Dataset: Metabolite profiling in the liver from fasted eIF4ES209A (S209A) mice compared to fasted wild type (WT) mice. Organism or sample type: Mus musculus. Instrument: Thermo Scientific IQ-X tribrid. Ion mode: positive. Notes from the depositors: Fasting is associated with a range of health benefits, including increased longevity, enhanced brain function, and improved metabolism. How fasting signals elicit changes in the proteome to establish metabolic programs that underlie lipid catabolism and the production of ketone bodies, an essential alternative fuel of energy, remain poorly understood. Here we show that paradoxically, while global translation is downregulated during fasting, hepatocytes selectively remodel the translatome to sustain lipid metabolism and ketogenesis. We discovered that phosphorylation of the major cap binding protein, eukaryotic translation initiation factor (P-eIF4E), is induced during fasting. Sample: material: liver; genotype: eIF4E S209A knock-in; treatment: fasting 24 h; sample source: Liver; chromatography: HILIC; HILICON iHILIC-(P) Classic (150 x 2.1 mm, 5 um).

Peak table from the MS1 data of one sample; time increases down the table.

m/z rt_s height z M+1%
331.205 89 4.7e5 - -
434.312 89 3.5e5 - -
244.191 89 3.4e5 - -
482.405 89 3.3e5 - -
209.154 89 3.3e5 - -
399.275 89 3.2e5 - -
526.432 89 3.2e5 - -
352.321 89 3.1e5 - -
438.379 89 3.1e5 - -
496.273 89 2.9e5 - -
377.236 89 2.9e5 - -
615.455 89 2.8e5 - -
394.353 89 2.7e5 - -
251.128 89 2.4e5 - -
614.484 89 2.3e5 - -
165.113 89 2.2e5 - -
207.124 89 2.2e5 - -
505.390 89 2.1e5 - -
570.458 89 2.1e5 - -
522.287 89 2.1e5 - -
491.375 89 2.1e5 - -
263.237 89 1.9e5 - -
794.566 89 1.9e5 1 37
571.430 89 1.9e5 - -
527.403 89 1.8e5 - -
371.316 89 1.7e5 - -
350.327 89 1.5e5 - -
377.327 89 1.4e5 - -
325.238 89 1.0e5 - -
288.199 89 1.0e5 - -
418.280 89 9.5e4 - -
293.211 89 9.4e4 - -
309.206 89 6.2e4 - -
355.285 91 4.7e5 - -
353.269 91 4.4e5 - -
820.585 91 3.7e5 1 54
229.143 91 2.0e5 - -
300.290 91 1.9e5 - -
829.555 91 1.5e5 - -
327.253 91 1.4e5 - -
